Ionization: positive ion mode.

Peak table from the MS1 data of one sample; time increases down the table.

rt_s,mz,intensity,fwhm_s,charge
1059,242.927,1.9e1,4,-
1059,509.491,1.8e1,5,-
1059,616.569,4.9e1,7,-
1059,581.579,4.6e1,27,-
1059,750.538,4.5e1,5,1
1059,535.495,3.2e1,8,-
1059,643.585,3.1e1,7,-
1059,102.094,2.1e1,8,-
1060,638.651,4.9e1,4,-
1060,541.566,2.7e1,4,-
1060,507.466,1.9e1,5,-
1060,136.026,1.2e1,3,-
1060,621.617,4.9e1,4,-
1060,561.520,3.9e1,8,-
1060,651.683,2.8e1,3,-
1060,657.606,2.8e1,7,-
1060,556.572,2.7e1,3,-
1060,393.303,1.5e1,10,-
1061,630.599,4.9e1,7,-
1061,537.520,3.8e1,12,-
1061,685.444,2.2e1,4,-
1061,489.352,1.9e1,6,-
1061,454.386,1.7e1,6,-
1061,440.360,1.5e1,5,-
1061,645.601,4.5e1,5,-
1061,158.972,4.4e1,5,-
1061,551.541,3.6e1,8,-
1061,677.677,3.5e1,6,-
1061,663.472,3.0e1,7,-
1061,728.715,2.6e1,6,-
1061,528.546,2.1e1,5,-
1062,601.539,4.8e1,12,-
1062,623.632,4.6e1,7,-
1062,599.525,3.9e1,10,-
1062,574.537,3.6e1,5,-
1062,637.649,3.6e1,6,-
1062,498.510,2.4e1,10,-
1062,491.437,2.1e1,8,-
1062,410.347,1.7e1,6,-
1062,549.518,4.5e1,6,-
1062,534.505,3.7e1,12,-
1062,599.541,3.2e1,3,-
1062,611.637,2.9e1,5,-
1062,746.743,2.1e1,4,-
1062,713.686,1.2e1,4,-
1063,553.546,4.8e1,7,-
1063,686.657,4.7e1,6,-
1063,563.530,4.5e1,14,-
1063,642.594,4.4e1,7,-
1063,522.504,3.8e1,6,-
1063,641.584,3.5e1,10,-
1063,626.660,3.1e1,4,-
1063,639.660,3.1e1,4,-
1063,545.487,2.4e1,8,-
1063,124.089,1.4e1,6,-
1063,489.424,1.0e1,3,-
1063,355.285,1.0e1,4,-
1063,690.679,4.8e1,9,-
1063,524.520,4.3e1,5,-
1063,575.534,4.3e1,11,-
1063,647.638,3.6e1,2,-
1064,674.666,4.3e1,3,-
1064,627.562,3.4e1,8,-
1064,706.723,3.4e1,4,-
1064,512.517,2.8e1,9,-
1064,129.993,2.8e1,4,-
1064,217.113,2.6e1,4,-
1064,735.761,1.9e1,6,-
1064,481.457,1.5e1,6,-
1064,102.130,1.3e1,6,-
1064,670.629,4.2e1,6,-
1064,526.543,3.9e1,5,1
1064,539.533,3.5e1,5,-
1064,612.635,3.2e1,12,-
1064,675.653,2.7e1,5,-
1064,452.417,1.8e1,3,-
1064,493.458,1.6e1,6,-
1064,304.976,1.6e1,6,-
1064,501.408,1.2e1,5,-
1065,600.548,4.0e1,6,-
1065,661.629,3.3e1,6,-
1065,663.667,3.0e1,6,-
1065,708.519,2.5e1,10,-
1065,557.469,2.4e1,8,-
1065,681.725,1.7e1,5,-
1065,479.437,1.5e1,6,-
1065,490.430,1.5e1,4,-
1066,614.558,4.7e1,4,-
1066,645.614,4.2e1,10,-
1066,401.296,3.4e1,8,-
1066,523.492,3.2e1,5,-
1066,518.476,2.7e1,9,-
1066,473.346,1.9e1,5,-
1066,565.551,4.7e1,4,-
1066,547.507,4.1e1,5,-
1066,587.523,3.9e1,10,-
1066,385.299,2.8e1,4,-
1066,406.340,2.4e1,5,-
1066,683.623,2.4e1,6,-
1066,484.394,2.3e1,3,-
1066,492.461,2.3e1,4,-
1066,505.451,2.0e1,5,-
1067,573.502,3.8e1,5,-
1067,705.535,2.7e1,7,-
1067,732.754,2.1e1,3,-
1067,707.509,1.9e1,4,-
1067,526.532,3.6e1,3,-
1067,535.505,3.3e1,7,-
1067,273.173,2.8e1,3,-
1067,506.476,2.6e1,5,-
1068,658.633,4.7e1,5,-
1068,670.617,3.8e1,8,-
1068,508.489,3.3e1,5,-
1068,657.612,2.8e1,4,-
1068,413.271,2.3e1,4,-
1068,673.645,3.9e1,8,-
1069,103.509,4.4e1,3,-
1069,109.967,4.1e1,2,-
1069,389.812,2.8e1,4,-
1069,108.966,2.8e1,4,-
1070,224.997,3.2e1,5,-
1070,163.994,1.8e1,4,-
1070,195.998,1.8e1,5,-
1070,158.008,4.7e1,4,-
1070,387.813,3.2e1,3,-
1070,246.866,3.1e1,3,-
1071,147.974,3.6e1,4,-
1071,130.014,2.3e1,5,-
1071,114.973,3.7e1,3,-
1072,259.892,4.7e1,5,-
1072,358.812,4.9e1,6,-
1072,477.717,1.5e1,6,-
1073,342.818,2.5e1,5,-
1073,396.744,3.0e1,2,-
1073,217.869,2.3e1,4,-
1073,394.760,1.9e1,4,-
1073,160.957,1.4e1,4,-
1074,174.962,4.8e1,5,-
1074,133.933,3.8e1,4,-
1074,129.961,1.5e1,5,-
1074,475.725,1.2e1,4,-
1074,375.793,1.0e1,5,-
1075,113.017,1.2e1,8,-
1076,126.963,3.2e1,6,-
1076,140.961,3.2e1,8,-
1076,110.523,3.0e1,7,-
1076,236.938,1.2e1,5,-
1076,117.942,3.4e1,3,-
1076,153.006,2.0e1,5,-
1076,148.968,1.6e1,5,-
1077,110.521,3.6e1,10,-
1077,262.867,3.1e1,10,-
1077,176.975,1.8e1,5,-
1077,248.866,1.3e1,5,-
1078,109.022,2.1e1,14,-
1078,102.018,1.7e1,8,-
1078,570.719,1.7e1,4,-
1078,454.784,1.1e1,7,-
1078,148.478,1.1e1,4,-
1078,304.895,4.8e1,14,-
1078,131.976,2.2e1,6,-
1078,525.735,1.5e1,6,-
1079,494.813,3.4e1,8,-
1079,146.984,2.7e1,5,-
1079,480.724,2.1e1,5,-
1079,127.460,2.1e1,9,-
1079,300.901,2.0e1,4,-
1079,180.992,1.2e1,5,-
1079,164.001,1.2e1,5,-
1079,136.463,1.1e1,6,-
1079,512.827,2.7e1,11,-
1079,125.473,1.1e1,10,-
1080,259.889,4.2e1,5,-
1080,184.988,3.1e1,4,-
1080,256.895,2.4e1,5,-
1080,318.795,2.3e1,6,-
1080,245.874,1.5e1,4,-
1080,155.997,1.5e1,6,-
1080,138.968,9.2e0,8,-
1081,165.993,1.5e1,5,-
1081,201.007,1.5e1,6,-
1081,156.971,3.6e1,3,-
1081,276.906,2.4e1,5,-
1082,158.004,2.3e1,4,-
1082,199.987,1.8e1,4,-
1082,375.807,1.2e1,4,-
1082,262.873,2.6e1,4,-
1082,183.989,2.0e1,6,-
1082,100.511,1.9e1,11,-
1083,144.986,2.4e1,6,-
1083,330.801,1.1e1,7,-
1083,206.437,1.0e1,11,-
1083,303.890,3.8e1,10,-
1083,480.730,3.6e1,3,-
1083,131.973,2.4e1,4,-
1083,305.902,1.6e1,6,-
1083,238.371,1.4e1,9,-
1083,714.582,1.3e1,3,-
1083,153.003,1.3e1,4,-
1083,597.634,1.1e1,5,-
1083,245.869,1.0e1,6,-
1083,236.950,9.1e0,8,-
1084,145.937,4.4e1,14,-
1084,138.997,1.7e1,5,-
1084,136.462,1.2e1,6,-
1084,199.995,1.2e1,6,-
1084,156.973,3.5e1,5,-
1084,126.967,2.0e1,5,-
1084,406.793,1.8e1,10,-
1084,421.806,1.5e1,4,-
1084,146.977,1.3e1,8,-
1084,129.959,1.2e1,5,-
1084,148.470,9.1e0,10,-
1085,285.898,2.9e1,7,-
1085,526.701,9.8e0,4,-
1085,115.969,4.7e1,15,-
1085,291.861,1.1e1,3,-
1085,335.793,9.6e0,5,-
1086,124.963,1.2e1,5,-
1086,276.903,2.5e1,6,-
1086,261.880,1.8e1,4,-
1086,193.934,1.0e1,8,-
1087,481.734,1.4e1,4,-
1087,288.900,1.6e1,6,-
1089,158.007,1.3e1,3,-
1089,365.793,1.2e1,5,-
1089,110.522,2.0e1,4,-
1089,285.892,1.7e1,4,-
1089,291.866,1.1e1,3,-
1089,108.963,1.0e1,9,-
1090,263.873,3.5e1,4,-
1090,318.800,3.1e1,15,-
1090,125.962,1.0e1,9,-
1090,143.962,4.5e1,4,-
1090,276.907,2.1e1,5,-
1090,169.981,1.6e1,6,-
1090,409.795,1.0e1,4,-
1091,143.966,4.1e1,20,-
1091,100.508,1.5e1,6,-
1092,263.869,3.4e1,5,-
1092,260.890,2.3e1,4,-
1092,149.959,1.6e1,8,-
1092,193.931,1.4e1,4,-
1092,126.966,1.5e1,9,-
1093,100.511,2.2e1,6,-
1093,112.963,2.6e1,8,-
1093,156.973,2.5e1,6,-
1093,110.520,1.2e1,7,-
1093,277.866,9.3e0,6,-
1094,117.965,1.3e1,3,-
1094,294.860,1.0e1,4,-
1094,248.874,1.0e1,5,-
1094,111.020,3.9e1,8,-
1094,263.875,3.7e1,4,-
1094,140.964,1.8e1,3,-
1094,256.894,1.8e1,4,-
1095,509.713,1.7e1,5,-
1095,131.931,1.2e1,4,-
1096,193.926,1.2e1,6,-
1096,218.873,1.2e1,3,-
1097,303.888,2.2e1,4,-
1097,261.879,1.0e1,4,-
1098,263.870,3.7e1,5,-
1098,127.970,1.0e1,9,-
1098,145.934,3.0e1,9,-
1098,244.874,1.4e1,4,-
1100,193.922,1.4e1,3,-
1100,107.956,1.3e1,5,-
1101,303.893,1.8e1,3,-
1101,275.898,1.0e1,5,-
1102,149.954,1.1e1,8,-
1102,414.752,9.1e0,5,-
1102,139.969,4.7e1,10,-
1102,453.792,1.9e1,3,-
1102,112.960,1.9e1,9,-
1102,130.014,1.1e1,2,-
1103,287.890,3.4e1,3,-
1103,262.868,1.3e1,4,-
1103,140.966,1.2e1,6,-
1103,171.998,1.0e1,5,-
1103,115.971,3.1e1,5,-
1104,137.965,1.5e1,3,-
1104,217.866,9.4e0,7,-
1104,145.931,2.7e1,3,-
1104,100.934,1.3e1,4,-
1106,276.904,1.7e1,3,-
1106,140.961,1.3e1,5,-
1108,111.022,1.2e1,9,-
1109,408.791,2.4e1,3,-
1109,137.967,1.1e1,4,-
1110,107.957,1.1e1,8,-
1110,142.964,3.9e1,17,-
1110,276.899,1.1e1,6,-
1111,241.890,1.9e1,17,-
1112,146.945,2.3e1,6,-
1112,100.933,1.4e1,5,-
1113,159.974,2.6e1,4,-
1113,146.942,2.1e1,14,-
1113,107.952,2.0e1,4,-
1114,163.946,1.3e1,5,-
1114,258.895,4.2e1,4,-
1115,193.933,1.0e1,4,-
1117,139.968,3.4e1,4,-
1117,114.969,2.1e1,4,-
1117,408.797,2.0e1,5,-
1119,186.964,3.5e1,14,-
1119,156.977,1.0e1,5,-
1119,186.959,3.4e1,9,-
1120,146.937,2.4e1,4,-
1120,182.962,1.3e1,2,-
1121,303.882,1.1e1,4,-
1121,154.968,1.1e1,5,-
1122,111.029,1.1e1,4,-
1123,139.967,3.3e1,13,-
1124,107.956,2.3e1,7,-
1124,114.973,1.2e1,6,-
1124,159.969,2.1e1,4,-
1124,112.961,1.2e1,14,-
1124,262.855,1.1e1,4,-
1125,408.792,1.4e1,3,-
1125,156.971,1.2e1,4,-
1125,184.985,1.0e1,4,-
1125,146.942,3.1e1,16,-
1127,163.945,1.7e1,5,-
1127,135.949,3.6e1,26,-
1127,115.970,1.3e1,3,-
1129,130.971,4.2e1,30,-
1129,142.964,2.8e1,13,-
1129,145.936,4.9e1,6,-
1130,258.891,2.6e1,6,-
1130,137.964,9.8e0,7,-
1131,145.932,3.3e1,4,-
1132,263.867,1.6e1,4,-
1132,158.005,9.1e0,8,-
1133,262.863,1.2e1,4,-
1133,154.973,1.0e1,3,-
1134,100.934,2.6e1,13,-
1134,159.970,2.2e1,7,-
1135,241.888,1.1e1,3,-
1135,128.956,4.7e1,5,-
1135,139.030,1.0e1,3,-
1136,139.971,2.8e1,7,-
1136,263.870,2.1e1,4,-
1136,130.968,3.5e1,4,-
1136,186.958,2.4e1,5,-
1138,258.886,2.1e1,7,-
1139,145.934,4.2e1,3,-
1139,146.939,2.0e1,4,-
1139,128.955,4.5e1,21,-
1140,140.996,1.1e1,5,-
1140,139.967,1.6e1,5,-
1141,111.027,1.0e1,3,-
1142,263.870,2.2e1,3,-
1142,408.787,1.6e1,4,-
1142,114.971,1.3e1,4,-
1142,135.951,3.7e1,9,-
1143,158.008,9.1e0,7,-
1145,143.963,2.9e1,8,-
1146,128.953,4.2e1,7,-
1146,111.976,1.0e1,4,-
1147,258.887,2.1e1,3,-
1147,186.962,2.5e1,10,-
1148,117.938,4.4e1,46,-
1148,163.946,2.3e1,18,-
1149,107.956,1.9e1,9,-
1150,139.969,1.9e1,6,-
1152,100.932,1.3e1,4,-
1153,107.952,2.2e1,19,-
1154,159.969,1.3e1,4,-
1155,146.941,2.4e1,12,-
1156,139.028,1.0e1,4,-
1156,114.972,1.0e1,5,-
1157,145.937,4.1e1,5,-
1157,139.965,1.3e1,3,-
1159,263.869,1.4e1,6,-
1162,186.964,2.8e1,3,-
1162,258.890,1.3e1,4,-
1162,158.011,1.1e1,5,-
1163,145.933,3.8e1,7,-
1166,158.004,1.4e1,5,-
